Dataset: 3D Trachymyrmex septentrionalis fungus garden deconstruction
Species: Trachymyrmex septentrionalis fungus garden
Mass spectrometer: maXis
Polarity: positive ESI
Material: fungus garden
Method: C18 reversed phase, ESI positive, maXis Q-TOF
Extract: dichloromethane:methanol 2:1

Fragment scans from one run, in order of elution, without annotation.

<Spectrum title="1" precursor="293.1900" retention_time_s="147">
<mzs>123.121 136.076 145.052 162.076 182.063 184.168 189.064 193.134 195.085 201.121 202.109 203.114 227.134 228.119 233.133 235.114 245.144 246.152</mzs>
<intensities>12.5 47.3 21.0 7.9 4.6 4.2 4.2 5.1 6.7 5.0 100.0 14.9 9.9 6.4 4.7 5.5 11.2 4.8</intensities>
</Spectrum>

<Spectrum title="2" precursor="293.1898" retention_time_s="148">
<mzs>102.093 123.116 136.076 145.049 162.076 189.093 195.150 202.110 203.110 204.112 209.059 214.109 215.133 227.139 228.127 229.137 237.138 245.156</mzs>
<intensities>13.5 26.1 28.4 26.7 5.8 5.3 4.9 100.0 5.6 6.9 6.7 6.0 5.4 6.4 5.4 6.1 5.7 12.3</intensities>
</Spectrum>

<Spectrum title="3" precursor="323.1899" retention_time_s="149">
<mzs>110.073 164.119 166.062 177.105 202.107 209.137 213.126 219.122 220.107 221.115 237.136 238.147 247.120 248.123 265.133 270.139 294.190 303.121</mzs>
<intensities>12.3 10.5 27.1 8.5 12.8 10.3 16.5 15.4 15.6 8.8 100.0 13.0 31.0 12.2 32.5 8.8 8.6 10.9</intensities>
</Spectrum>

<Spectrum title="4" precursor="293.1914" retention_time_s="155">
<mzs>99.048 102.093 123.118 128.107 136.076 145.050 146.055 193.138 202.108 203.110 228.123</mzs>
<intensities>2.4 25.2 19.1 2.0 3.5 16.8 3.3 7.0 100.0 11.0 3.8</intensities>
</Spectrum>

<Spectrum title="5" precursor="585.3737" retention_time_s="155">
<mzs>102.094 123.119 128.109 145.052 184.174 202.108 203.109 213.124 284.182 302.198 303.194 324.221 385.267 386.271 402.209 403.209 558.022 585.374</mzs>
<intensities>89.5 15.9 8.3 13.4 11.2 66.2 8.1 13.1 33.7 8.7 7.2 7.3 27.4 12.7 20.4 6.7 10.7 100.0</intensities>
</Spectrum>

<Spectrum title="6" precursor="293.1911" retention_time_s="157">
<mzs>99.048 102.093 123.119 124.125 128.111 136.078 145.050 146.054 162.075 193.140 202.108 203.110 228.124 284.185</mzs>
<intensities>2.8 31.9 24.4 4.3 3.0 4.5 26.7 2.3 3.9 3.9 100.0 9.4 5.2 2.6</intensities>
</Spectrum>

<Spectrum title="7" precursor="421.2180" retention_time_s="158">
<mzs>98.099 110.070 119.037 133.051 144.102 145.113 186.088 224.058 235.113 237.122 243.170 244.118 258.135 262.128 263.129 265.056 276.145 331.222</mzs>
<intensities>28.3 7.4 6.6 69.2 81.9 5.8 7.3 10.1 8.8 6.0 11.0 25.5 15.5 100.0 10.3 6.4 72.1 10.0</intensities>
</Spectrum>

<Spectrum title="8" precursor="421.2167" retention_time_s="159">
<mzs>98.099 133.051 144.103 145.105 161.044 213.118 216.126 220.102 221.099 224.054 244.113 258.131 262.128 263.132 276.144 363.163 365.163 421.214</mzs>
<intensities>20.0 67.9 86.5 13.2 7.3 6.1 11.9 8.3 6.0 6.7 8.3 6.4 100.0 22.1 49.5 15.0 7.1 7.0</intensities>
</Spectrum>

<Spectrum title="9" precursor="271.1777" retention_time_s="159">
<mzs>101.026 102.089 110.076 122.078 123.116 140.144 145.050 146.050 171.127 185.100 195.091 202.108 203.114 208.101 228.122 258.171 259.179 260.165</mzs>
<intensities>5.9 8.2 6.4 6.0 25.1 18.6 32.9 9.8 10.2 7.9 5.6 100.0 17.7 7.2 11.9 39.7 13.0 6.0</intensities>
</Spectrum>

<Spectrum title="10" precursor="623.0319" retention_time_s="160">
<mzs>287.947 289.943 331.954 351.960 353.957 393.970 395.967 413.977 415.974 455.988 457.985 475.995 477.990 540.007 541.009 558.018 559.018 623.033</mzs>
<intensities>4.4 6.8 12.1 8.3 5.0 22.6 5.0 15.8 13.0 21.2 5.9 22.0 36.6 100.0 11.9 32.6 4.2 94.7</intensities>
</Spectrum>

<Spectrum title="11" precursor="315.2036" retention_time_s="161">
<mzs>102.093 110.077 116.074 120.083 123.120 145.051 184.175 189.077 193.137 202.108 203.113 206.102 246.137 247.134 260.057 261.071 262.055 302.196</mzs>
<intensities>31.4 7.0 8.2 6.6 29.0 18.5 5.1 14.2 12.1 100.0 12.8 6.5 42.5 9.3 15.7 6.8 6.7 24.8</intensities>
</Spectrum>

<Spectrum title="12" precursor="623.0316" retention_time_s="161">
<mzs>269.936 289.943 331.953 351.960 353.955 373.966 393.970 413.976 415.972 455.986 457.982 475.993 477.989 478.985 540.006 541.009 558.017 623.032</mzs>
<intensities>4.5 6.7 11.7 8.1 5.0 4.9 23.3 15.5 14.0 20.9 5.6 23.3 40.0 4.5 100.0 12.3 33.4 95.7</intensities>
</Spectrum>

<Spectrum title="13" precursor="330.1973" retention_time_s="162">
<mzs>110.072 116.073 116.108 123.120 136.079 166.062 209.140 213.124 220.106 228.125 233.141 237.135 238.144 247.119 251.150 261.137 266.133 279.145</mzs>
<intensities>37.8 30.2 50.1 22.4 14.9 58.2 21.6 21.2 28.1 13.7 43.2 100.0 16.9 12.8 20.8 61.9 13.9 34.9</intensities>
</Spectrum>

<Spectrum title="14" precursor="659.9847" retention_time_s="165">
<mzs>195.112 210.143 213.122 220.104 223.155 237.135 238.136 261.139 310.177 311.177 350.215 376.197 377.201 478.178 526.193 602.021 603.022 622.026</mzs>
<intensities>20.2 4.5 55.8 6.6 5.2 40.4 6.8 8.5 100.0 23.2 7.5 14.4 5.0 4.9 4.4 10.7 5.0 5.2</intensities>
</Spectrum>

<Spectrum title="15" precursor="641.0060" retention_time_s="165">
<mzs>116.070 138.064 171.119 193.103 213.123 276.140 310.188 328.174 455.999 517.994 540.007 562.024 582.021 600.391 601.972 602.026 603.024 641.007</mzs>
<intensities>6.6 5.6 5.0 5.6 6.7 5.8 9.1 6.5 7.0 4.9 5.1 5.8 7.1 5.5 8.8 100.0 12.6 20.3</intensities>
</Spectrum>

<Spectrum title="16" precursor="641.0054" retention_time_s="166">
<mzs>187.077 213.128 243.138 243.979 298.137 328.056 349.121 389.164 413.946 425.210 477.975 491.219 582.011 600.390 601.952 602.029 603.021 641.003</mzs>
<intensities>6.8 10.0 10.5 5.2 5.3 6.4 5.7 5.4 6.1 6.0 6.0 6.6 6.6 6.5 5.8 100.0 17.6 20.4</intensities>
</Spectrum>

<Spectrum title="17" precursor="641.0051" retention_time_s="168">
<mzs>156.999 195.110 248.979 259.134 311.133 357.124 401.066 432.076 460.233 502.114 517.996 582.013 600.397 602.025 603.029 622.015 638.274 641.002</mzs>
<intensities>4.1 5.9 4.2 4.8 7.3 4.9 5.2 4.2 5.5 4.0 4.7 6.5 6.3 100.0 12.3 6.9 5.2 7.3</intensities>
</Spectrum>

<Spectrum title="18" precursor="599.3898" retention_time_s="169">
<mzs>116.109 123.117 144.108 159.073 184.170 185.172 202.104 213.122 216.122 217.129 242.135 243.135 285.184 298.203 299.202 385.266 499.293 599.387</mzs>
<intensities>9.4 10.0 6.8 6.7 100.0 19.5 7.3 6.7 79.3 12.6 10.5 7.2 16.7 46.4 8.5 18.3 9.1 42.8</intensities>
</Spectrum>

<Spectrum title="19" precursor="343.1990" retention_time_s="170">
<mzs>102.090 116.072 120.083 123.119 140.144 145.050 156.105 162.076 183.082 187.145 199.180 202.108 203.098 204.113 227.138 228.133 324.222 341.245</mzs>
<intensities>3.3 3.1 2.8 5.0 3.2 19.9 3.4 8.1 2.8 3.7 12.3 100.0 3.6 4.0 2.8 7.9 5.0 3.3</intensities>
</Spectrum>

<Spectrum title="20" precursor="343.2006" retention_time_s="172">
<mzs>110.073 116.069 130.089 140.074 142.127 145.051 181.088 187.144 192.136 199.182 202.108 211.135 216.131 228.130 243.152 298.114 302.189 324.221</mzs>
<intensities>9.6 7.7 6.7 7.3 5.2 24.7 7.4 18.3 5.7 27.3 100.0 10.2 8.4 11.3 9.4 7.3 5.2 10.8</intensities>
</Spectrum>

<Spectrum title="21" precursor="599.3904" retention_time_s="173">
<mzs>102.094 120.080 123.118 128.111 159.072 162.078 166.163 184.171 202.107 216.123 217.123 298.202 302.204 324.221 385.271 386.273 416.229 599.394</mzs>
<intensities>64.7 6.0 10.4 6.6 6.8 6.2 8.7 24.6 32.3 90.1 15.4 32.3 8.1 14.8 51.3 12.0 7.5 100.0</intensities>
</Spectrum>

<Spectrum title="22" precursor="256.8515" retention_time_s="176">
<mzs>95.089 102.093 103.098 123.119 124.121 126.056 128.109 145.051 162.078 169.099 170.064 202.108 203.115 227.149 228.121 240.043 245.148 253.163</mzs>
<intensities>4.4 52.6 4.2 33.9 5.3 5.8 11.1 26.5 7.0 7.8 5.7 100.0 11.2 7.5 8.0 6.2 7.3 4.6</intensities>
</Spectrum>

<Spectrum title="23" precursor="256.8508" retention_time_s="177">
<mzs>102.093 103.093 109.070 123.118 128.107 130.066 143.097 145.047 184.171 193.141 202.109 203.113 204.112 227.136 228.129 234.182 245.152 246.136</mzs>
<intensities>63.9 9.8 3.1 40.5 6.8 3.7 3.5 18.0 11.3 6.8 100.0 5.3 5.4 5.1 6.8 3.2 6.4 3.5</intensities>
</Spectrum>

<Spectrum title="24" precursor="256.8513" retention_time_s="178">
<mzs>102.093 103.094 116.070 123.117 144.104 145.051 146.054 162.073 165.108 184.172 187.122 202.108 203.115 214.073 228.123 234.172 243.143 245.154</mzs>
<intensities>70.2 3.1 3.7 47.4 2.7 34.0 4.0 3.8 3.1 4.2 3.2 100.0 13.6 2.7 8.3 2.5 2.8 3.9</intensities>
</Spectrum>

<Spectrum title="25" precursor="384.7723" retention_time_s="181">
<mzs>102.094 123.117 145.052 184.170 202.108 218.107 220.098 221.069 228.118 247.057 265.059 266.077 284.184 324.217 332.220 360.244 382.191 384.772</mzs>
<intensities>98.1 33.4 10.5 17.3 100.0 7.0 12.5 18.7 9.9 15.1 23.3 9.4 34.5 16.5 9.8 7.8 9.7 10.8</intensities>
</Spectrum>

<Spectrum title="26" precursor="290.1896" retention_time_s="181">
<mzs>99.047 102.092 123.119 124.123 143.094 145.050 169.098 202.108 203.112 204.110 221.071 227.134 229.038 229.129 245.151 247.048 265.052 288.186</mzs>
<intensities>3.5 16.8 19.3 4.2 3.5 19.8 4.7 100.0 13.2 3.5 4.2 3.9 3.3 4.3 10.8 7.2 5.4 5.0</intensities>
</Spectrum>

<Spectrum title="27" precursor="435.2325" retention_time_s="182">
<mzs>98.101 102.094 115.043 120.082 123.118 133.051 134.052 144.102 145.050 191.116 202.108 234.113 240.119 257.184 258.133 276.144 277.146 324.215</mzs>
<intensities>5.9 6.1 6.0 3.9 13.4 100.0 3.7 9.9 7.8 3.3 31.2 7.9 3.3 5.5 23.4 89.0 9.8 2.9</intensities>
</Spectrum>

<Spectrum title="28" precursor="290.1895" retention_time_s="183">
<mzs>102.093 116.072 123.119 145.050 146.056 162.077 184.092 202.109 203.110 204.111 216.128 221.074 228.125 245.153 246.133 247.045 265.061 284.186</mzs>
<intensities>14.4 3.4 25.6 27.6 7.9 3.0 4.3 100.0 19.4 3.1 3.2 3.9 6.4 7.3 4.1 6.9 6.4 6.8</intensities>
</Spectrum>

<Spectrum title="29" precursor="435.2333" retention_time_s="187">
<mzs>98.098 102.094 103.042 115.041 123.116 128.108 133.050 134.053 144.102 145.052 145.105 202.108 230.136 257.187 258.133 259.138 276.143 277.145</mzs>
<intensities>8.5 9.4 4.3 5.4 4.2 5.6 100.0 7.6 15.9 6.9 4.8 24.7 4.4 4.8 29.9 10.5 98.5 12.2</intensities>
</Spectrum>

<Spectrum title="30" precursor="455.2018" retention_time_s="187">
<mzs>119.035 120.083 131.072 132.082 133.085 178.087 179.088 201.123 202.106 229.122 246.139 250.115 278.102 279.102 291.175 296.113 297.119 298.121</mzs>
<intensities>5.2 10.0 2.9 50.5 7.4 100.0 7.5 3.2 2.5 2.6 3.1 3.3 17.2 2.6 4.7 63.7 10.2 2.3</intensities>
</Spectrum>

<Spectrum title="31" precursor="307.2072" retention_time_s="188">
<mzs>99.049 102.091 115.041 116.108 117.111 123.118 142.123 145.049 159.065 200.149 201.153 202.109 203.112 204.106 216.124 217.127 246.133 298.197</mzs>
<intensities>6.4 8.8 9.6 63.4 9.2 45.2 5.0 20.6 25.7 4.2 5.5 100.0 11.1 5.4 66.4 6.1 5.2 4.4</intensities>
</Spectrum>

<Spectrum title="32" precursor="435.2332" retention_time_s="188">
<mzs>102.093 123.119 124.122 133.050 144.102 145.049 147.043 201.120 202.109 203.114 204.101 216.127 217.128 258.134 276.145 277.148 284.181 324.216</mzs>
<intensities>25.3 6.4 5.2 100.0 18.0 12.7 8.1 5.2 54.7 5.7 12.7 6.9 7.2 37.1 75.0 6.8 6.3 9.3</intensities>
</Spectrum>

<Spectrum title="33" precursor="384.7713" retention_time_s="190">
<mzs>102.094 116.068 123.119 184.173 185.117 202.107 205.068 222.078 223.080 228.127 232.061 233.060 234.180 251.068 284.192 285.185 302.194 383.200</mzs>
<intensities>72.4 10.5 48.8 20.0 10.2 88.0 12.2 44.0 100.0 13.4 11.3 22.2 13.5 10.4 18.6 10.2 15.2 10.6</intensities>
</Spectrum>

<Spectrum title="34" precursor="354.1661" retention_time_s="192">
<mzs>116.074 120.082 123.118 145.048 151.051 152.059 167.084 177.067 178.052 178.069 179.048 179.089 188.075 193.068 195.075 202.107 205.063 256.080</mzs>
<intensities>6.8 9.2 9.9 10.1 100.0 18.2 9.1 21.0 11.2 12.0 8.8 6.7 11.0 14.0 15.5 15.5 18.7 6.6</intensities>
</Spectrum>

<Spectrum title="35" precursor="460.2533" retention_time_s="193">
<mzs>99.049 102.093 110.073 120.082 123.118 124.119 128.109 130.086 135.101 145.051 159.064 168.941 184.172 192.065 201.122 245.154 297.137 460.252</mzs>
<intensities>7.7 100.0 6.6 3.3 26.1 3.2 4.4 3.6 3.9 8.8 16.6 3.3 4.7 4.0 9.3 4.5 3.3 33.4</intensities>
</Spectrum>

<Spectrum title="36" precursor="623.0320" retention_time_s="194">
<mzs>269.935 289.944 329.959 331.953 351.961 353.956 393.970 395.967 413.975 415.974 455.987 457.984 475.993 477.990 540.005 541.009 558.017 623.031</mzs>
<intensities>4.9 6.6 4.8 10.9 7.8 6.0 26.5 4.7 14.0 14.7 20.0 5.6 22.0 42.2 100.0 12.6 36.3 95.4</intensities>
</Spectrum>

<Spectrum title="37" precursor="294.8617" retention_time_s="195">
<mzs>99.046 102.092 123.115 124.123 143.098 145.051 159.067 169.105 176.094 177.030 184.136 202.107 203.113 216.125 228.116 245.149 246.149 285.185</mzs>
<intensities>7.0 9.8 17.0 7.7 9.1 28.3 21.3 9.3 5.9 5.9 6.4 100.0 12.4 70.1 12.5 34.5 5.9 6.6</intensities>
</Spectrum>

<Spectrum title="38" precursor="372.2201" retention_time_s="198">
<mzs>95.087 102.094 110.071 123.119 124.121 128.107 145.049 159.066 178.052 193.138 202.109 216.124 217.129 302.191 324.216 346.148 347.154 360.162</mzs>
<intensities>12.9 79.4 10.6 56.8 19.1 14.0 48.6 22.4 13.2 13.3 100.0 89.7 13.5 24.4 21.7 60.9 18.1 11.7</intensities>
</Spectrum>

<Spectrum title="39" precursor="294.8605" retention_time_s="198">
<mzs>102.094 110.075 115.038 123.118 143.097 145.053 146.054 159.064 162.078 202.108 203.113 216.124 217.130 227.146 245.147 284.187 293.135 293.170</mzs>
<intensities>12.5 3.9 6.0 28.8 5.9 16.5 4.5 18.6 6.3 100.0 12.8 57.6 5.6 10.5 21.9 4.1 6.0 6.0</intensities>
</Spectrum>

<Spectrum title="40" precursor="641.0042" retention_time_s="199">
<mzs>183.155 197.130 213.124 245.126 297.172 310.174 415.219 489.207 518.015 519.998 539.996 581.228 582.017 602.025 603.025 637.959 639.314 641.001</mzs>
<intensities>4.2 6.5 9.7 4.3 4.4 7.7 5.9 5.5 4.4 5.1 4.6 4.7 9.3 100.0 19.8 4.5 4.3 21.4</intensities>
</Spectrum>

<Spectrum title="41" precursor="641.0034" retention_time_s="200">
<mzs>265.156 299.201 344.203 416.945 433.106 438.214 474.148 477.994 495.178 518.006 540.012 581.370 585.267 602.023 603.032 604.027 637.989 641.005</mzs>
<intensities>5.3 5.5 5.8 5.2 4.9 5.3 5.0 6.8 5.0 6.1 6.0 6.7 6.7 100.0 14.8 11.4 6.0 25.9</intensities>
</Spectrum>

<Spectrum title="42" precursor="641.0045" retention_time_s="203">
<mzs>136.076 216.096 234.098 292.112 304.125 375.049 377.175 479.020 519.977 521.106 540.002 542.006 582.019 602.024 603.020 619.955 639.295 640.999</mzs>
<intensities>7.5 5.3 5.6 5.4 6.8 5.2 5.5 6.3 5.0 5.0 7.0 6.7 18.4 100.0 8.5 5.3 8.4 18.9</intensities>
</Spectrum>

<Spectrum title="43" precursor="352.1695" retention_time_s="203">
<mzs>120.085 123.116 128.033 130.068 141.002 145.051 164.089 178.052 179.059 184.118 192.031 197.075 201.122 202.110 213.122 234.112 235.115 250.933</mzs>
<intensities>6.7 6.1 7.0 12.8 6.5 13.7 7.1 13.5 8.9 6.6 11.8 7.0 19.1 17.1 16.5 100.0 16.6 7.4</intensities>
</Spectrum>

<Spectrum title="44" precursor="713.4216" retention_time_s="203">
<mzs>162.073 166.160 202.120 213.123 216.124 217.132 235.108 242.142 245.156 255.154 285.179 286.190 298.201 299.208 482.206 499.307 500.307 713.425</mzs>
<intensities>4.1 15.0 4.6 11.1 100.0 8.7 3.8 7.0 7.5 3.8 9.5 4.7 38.7 7.4 6.0 13.2 3.6 20.1</intensities>
</Spectrum>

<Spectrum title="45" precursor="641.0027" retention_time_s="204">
<mzs>114.055 123.115 129.103 213.126 270.140 292.181 310.053 342.172 352.208 388.121 520.186 538.009 540.008 602.019 603.032 622.025 637.977 639.275</mzs>
<intensities>4.6 4.5 6.0 5.9 4.8 4.8 4.5 8.4 5.0 4.5 4.8 6.6 8.0 100.0 15.3 8.1 6.8 8.5</intensities>
</Spectrum>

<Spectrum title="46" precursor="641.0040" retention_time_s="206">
<mzs>116.071 213.128 219.130 246.110 270.160 298.177 299.992 328.903 332.121 337.219 362.177 562.013 581.994 602.023 603.027 623.060 637.968 641.001</mzs>
<intensities>5.5 3.8 4.1 5.5 5.0 3.8 5.2 3.8 3.4 4.9 3.9 4.6 3.8 100.0 19.7 3.5 4.4 13.1</intensities>
</Spectrum>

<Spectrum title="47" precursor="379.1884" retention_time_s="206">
<mzs>95.088 109.103 111.116 122.027 124.025 127.114 130.054 142.032 145.048 159.085 160.091 161.099 162.080 188.037 202.107 216.125 234.043 248.133</mzs>
<intensities>5.4 5.7 4.9 13.5 3.6 9.4 7.9 5.0 5.5 100.0 5.7 10.9 4.7 8.4 6.9 9.8 8.3 5.3</intensities>
</Spectrum>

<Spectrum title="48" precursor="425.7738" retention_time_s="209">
<mzs>102.090 116.087 123.116 143.125 145.052 163.105 184.133 185.104 202.109 203.110 245.150 279.084 284.685 285.183 324.213 384.734 385.226 425.779</mzs>
<intensities>12.1 9.4 25.2 14.4 41.4 10.1 8.7 13.1 100.0 21.6 12.0 8.8 16.2 15.5 14.6 10.7 9.9 17.1</intensities>
</Spectrum>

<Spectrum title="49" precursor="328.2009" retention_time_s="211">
<mzs>102.092 115.038 123.116 125.086 143.061 143.088 145.050 153.047 159.067 160.070 202.108 203.112 216.122 217.128 227.138 245.150 269.186 324.220</mzs>
<intensities>6.3 5.0 15.9 5.0 7.2 4.9 36.7 4.9 10.3 5.3 100.0 34.3 39.3 6.2 14.0 10.8 4.9 7.3</intensities>
</Spectrum>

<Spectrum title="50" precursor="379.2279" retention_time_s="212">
<mzs>123.118 159.071 165.105 178.051 179.051 192.069 202.109 216.121 234.113 235.116 236.118 246.135 260.146 272.170 293.132 349.222 351.208 355.206</mzs>
<intensities>5.2 5.6 3.4 16.2 5.0 4.5 18.0 6.8 100.0 16.5 2.8 5.9 4.9 3.1 2.8 3.2 3.6 2.9</intensities>
</Spectrum>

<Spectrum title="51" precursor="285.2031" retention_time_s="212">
<mzs>95.090 101.022 102.094 107.087 123.117 126.056 143.095 145.051 156.079 172.102 184.133 202.108 203.113 216.106 217.114 228.120 245.152 285.204</mzs>
<intensities>6.0 6.4 10.1 10.6 43.3 6.3 6.5 46.9 5.7 4.8 24.7 100.0 7.0 81.6 8.3 13.7 11.6 44.9</intensities>
</Spectrum>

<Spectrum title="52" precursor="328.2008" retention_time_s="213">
<mzs>99.050 102.096 123.117 136.078 137.087 162.076 184.094 202.109 203.108 210.110 216.121 217.124 227.139 236.103 245.150 269.186 324.208 325.218</mzs>
<intensities>4.3 4.3 10.7 6.0 4.2 6.4 3.7 100.0 20.1 5.2 27.1 9.6 6.6 7.0 5.1 4.3 5.2 4.3</intensities>
</Spectrum>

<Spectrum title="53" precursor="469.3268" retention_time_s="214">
<mzs>102.093 103.097 123.119 128.106 132.083 133.090 168.138 178.089 184.168 194.083 202.111 286.169 291.173 292.119 302.192 310.121 354.086 469.326</mzs>
<intensities>100.0 10.9 46.3 7.5 5.4 7.0 36.3 7.8 13.4 6.4 7.8 7.5 6.1 13.3 5.5 7.9 10.6 78.4</intensities>
</Spectrum>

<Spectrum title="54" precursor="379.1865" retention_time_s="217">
<mzs>102.094 110.066 123.114 137.009 145.053 151.041 164.041 166.049 178.050 185.098 202.112 220.056 220.096 221.103 234.113 235.119 248.091 331.213</mzs>
<intensities>2.9 4.0 8.3 3.5 4.4 3.5 3.0 23.5 21.2 3.1 6.3 6.1 100.0 11.7 59.8 3.6 3.1 5.0</intensities>
</Spectrum>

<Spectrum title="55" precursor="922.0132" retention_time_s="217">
<mzs>172.047 215.025 220.101 223.090 229.124 267.057 301.065 301.163 303.094 347.209 396.184 515.177 533.335 604.839 668.424 789.972 882.577 922.019</mzs>
<intensities>5.0 4.5 5.6 5.0 4.6 6.9 6.1 5.6 4.2 4.3 4.1 4.2 4.7 5.4 4.3 5.1 12.8 100.0</intensities>
</Spectrum>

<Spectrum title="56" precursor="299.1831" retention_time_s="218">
<mzs>116.107 123.118 145.049 146.065 159.069 202.107 203.113 216.125 217.124 229.099 246.140 255.122 257.073 257.249 259.062 275.037 275.082 299.183</mzs>
<intensities>13.5 34.1 28.4 7.6 8.3 65.0 10.2 35.4 9.2 6.4 10.0 6.3 18.0 7.7 6.7 7.7 41.5 100.0</intensities>
</Spectrum>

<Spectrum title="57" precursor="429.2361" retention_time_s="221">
<mzs>123.119 143.096 145.056 159.065 186.104 202.107 203.112 216.123 217.127 228.124 245.151 250.152 324.216 346.149 347.155 360.164 369.240 429.233</mzs>
<intensities>27.8 25.0 18.9 40.6 17.5 98.0 25.8 100.0 20.3 18.0 10.6 10.9 19.1 23.8 20.9 35.1 12.1 11.7</intensities>
</Spectrum>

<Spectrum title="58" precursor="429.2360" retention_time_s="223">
<mzs>102.095 115.043 123.120 127.031 141.147 145.048 159.068 184.137 197.140 202.106 203.110 216.123 217.102 245.148 322.179 346.149 360.164 385.267</mzs>
<intensities>11.5 12.5 33.1 10.0 8.3 8.9 43.1 9.5 8.8 52.3 31.0 100.0 11.4 11.2 12.2 14.2 21.9 8.9</intensities>
</Spectrum>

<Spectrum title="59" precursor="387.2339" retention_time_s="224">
<mzs>116.106 120.081 126.057 145.052 158.062 160.059 170.117 173.081 177.075 187.057 202.105 203.110 273.141 277.169 286.095 369.228 385.210 387.236</mzs>
<intensities>5.9 7.5 6.2 13.1 6.7 15.0 7.2 20.6 7.5 19.5 23.7 8.0 9.5 6.0 6.0 21.4 9.1 100.0</intensities>
</Spectrum>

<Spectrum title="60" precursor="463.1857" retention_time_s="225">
<mzs>96.046 100.076 145.056 146.064 170.065 188.070 191.101 199.037 202.113 227.100 246.135 269.125 287.099 343.135 356.062 432.166 448.177 463.183</mzs>
<intensities>4.7 5.8 4.4 4.0 4.1 4.3 4.3 4.6 11.0 4.4 6.6 4.1 4.3 4.2 4.3 4.4 7.2 100.0</intensities>
</Spectrum>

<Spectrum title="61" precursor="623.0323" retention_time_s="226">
<mzs>287.948 289.944 329.957 331.954 351.959 353.957 393.970 413.977 415.971 455.988 457.982 475.995 477.989 478.984 540.006 541.009 558.016 623.033</mzs>
<intensities>4.5 6.4 5.0 12.0 9.2 5.2 23.3 15.0 12.4 19.8 8.8 23.5 40.2 4.5 100.0 11.9 32.6 92.4</intensities>
</Spectrum>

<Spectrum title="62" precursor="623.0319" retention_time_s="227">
<mzs>269.937 289.944 331.954 351.958 353.956 393.970 395.967 413.976 415.972 455.987 457.985 475.995 477.989 478.985 540.006 541.010 558.017 623.033</mzs>
<intensities>5.0 6.8 13.7 9.2 4.7 25.0 4.6 15.6 15.4 22.5 5.4 24.5 44.0 5.0 100.0 13.1 34.9 94.1</intensities>
</Spectrum>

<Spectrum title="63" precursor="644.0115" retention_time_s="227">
<mzs>184.164 214.129 247.934 324.228 333.962 397.032 455.990 463.189 517.997 538.005 582.015 602.021 603.022 617.996 622.038 635.949 637.970 644.010</mzs>
<intensities>10.0 7.6 7.7 7.2 7.4 7.4 11.1 8.0 11.5 9.1 18.8 100.0 7.5 8.3 7.4 7.5 7.9 68.2</intensities>
</Spectrum>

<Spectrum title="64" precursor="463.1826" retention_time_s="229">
<mzs>110.069 120.082 126.059 192.096 211.047 234.109 237.140 241.122 261.155 296.075 305.712 372.138 403.206 420.835 422.067 448.151 461.308 463.181</mzs>
<intensities>4.8 4.0 4.7 4.2 4.3 7.4 3.8 3.9 3.8 3.8 4.0 6.9 5.5 4.1 3.8 6.4 13.5 100.0</intensities>
</Spectrum>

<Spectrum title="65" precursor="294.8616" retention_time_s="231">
<mzs>95.058 99.046 102.093 105.074 123.116 133.085 145.048 151.112 159.066 170.057 184.168 193.135 202.108 203.113 211.095 216.124 227.140 245.148</mzs>
<intensities>7.8 9.6 35.4 7.9 22.5 7.3 37.0 8.1 28.0 24.2 8.9 12.7 100.0 21.0 6.9 32.4 12.0 8.1</intensities>
</Spectrum>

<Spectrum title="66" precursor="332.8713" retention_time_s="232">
<mzs>97.103 111.083 123.117 143.094 144.065 145.050 146.056 159.063 202.108 203.111 216.125 220.060 227.139 245.148 250.161 271.162 284.183 324.213</mzs>
<intensities>5.2 5.1 31.9 5.4 9.5 31.9 6.1 15.9 89.7 10.9 100.0 6.7 6.9 20.3 7.3 5.5 10.0 8.5</intensities>
</Spectrum>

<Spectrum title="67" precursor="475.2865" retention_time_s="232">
<mzs>97.065 114.024 168.063 216.129 226.130 246.911 248.128 253.166 261.130 275.110 276.124 399.270 418.287 457.277 458.279 459.280 473.269 475.287</mzs>
<intensities>5.3 3.8 3.8 5.1 3.8 3.8 4.5 3.9 10.2 75.8 6.4 5.6 4.5 56.6 15.2 4.6 4.2 100.0</intensities>
</Spectrum>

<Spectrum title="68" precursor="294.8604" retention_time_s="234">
<mzs>99.047 101.061 102.094 121.101 123.119 128.100 145.048 159.071 176.089 202.107 216.123 217.129 223.117 227.139 228.120 238.108 245.151 293.156</mzs>
<intensities>9.9 6.3 53.0 8.0 25.2 7.1 15.7 14.7 7.3 100.0 39.0 8.6 6.7 8.5 15.5 10.8 16.7 7.5</intensities>
</Spectrum>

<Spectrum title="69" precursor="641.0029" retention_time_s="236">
<mzs>135.116 162.052 183.123 185.098 201.026 222.018 268.021 434.177 475.986 517.282 541.000 582.009 602.019 603.028 604.014 622.033 634.738 641.008</mzs>
<intensities>5.0 4.8 4.8 4.3 5.8 4.9 5.1 5.0 4.3 4.5 4.8 11.8 100.0 18.5 5.4 5.6 4.6 16.3</intensities>
</Spectrum>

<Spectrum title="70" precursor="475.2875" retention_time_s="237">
<mzs>261.130 275.109 276.115 277.113 383.204 399.270 417.284 439.266 440.272 457.279 458.280 459.288 475.288</mzs>
<intensities>4.3 95.0 16.7 3.5 3.3 3.4 5.5 24.5 5.4 41.6 10.7 4.0 100.0</intensities>
</Spectrum>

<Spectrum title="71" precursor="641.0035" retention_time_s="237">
<mzs>166.168 177.111 201.125 242.155 249.140 290.009 301.118 383.010 410.105 431.150 515.689 536.226 539.997 541.007 599.239 602.020 603.017 641.005</mzs>
<intensities>6.4 5.1 5.3 6.2 8.0 7.3 6.2 5.5 6.0 5.1 5.3 6.5 16.8 5.6 7.6 100.0 13.5 10.0</intensities>
</Spectrum>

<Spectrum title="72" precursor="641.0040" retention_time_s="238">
<mzs>204.256 236.112 337.205 393.967 455.982 499.984 518.013 539.986 559.008 582.006 583.034 601.916 602.023 603.035 604.061 622.019 638.271 641.000</mzs>
<intensities>3.7 3.8 3.8 4.8 4.5 3.2 4.8 3.0 3.4 5.8 3.0 3.8 100.0 7.8 4.9 3.8 11.4 8.9</intensities>
</Spectrum>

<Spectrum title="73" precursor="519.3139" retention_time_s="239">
<mzs>216.132 284.043 285.183 301.115 319.137 320.139 331.214 427.224 443.309 461.307 483.287 484.300 485.302 501.303 502.314 503.296 503.327 519.313</mzs>
<intensities>2.5 1.7 2.5 2.0 67.7 13.0 2.5 1.8 1.9 4.0 10.7 3.9 2.3 42.7 12.0 2.4 2.0 100.0</intensities>
</Spectrum>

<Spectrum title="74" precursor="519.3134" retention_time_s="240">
<mzs>261.129 319.135 320.141 425.279 443.306 461.306 483.289 484.298 501.303 502.306 503.319 519.316</mzs>
<intensities>6.7 100.0 10.8 2.6 2.5 4.4 22.3 7.7 46.4 13.7 3.2 90.8</intensities>
</Spectrum>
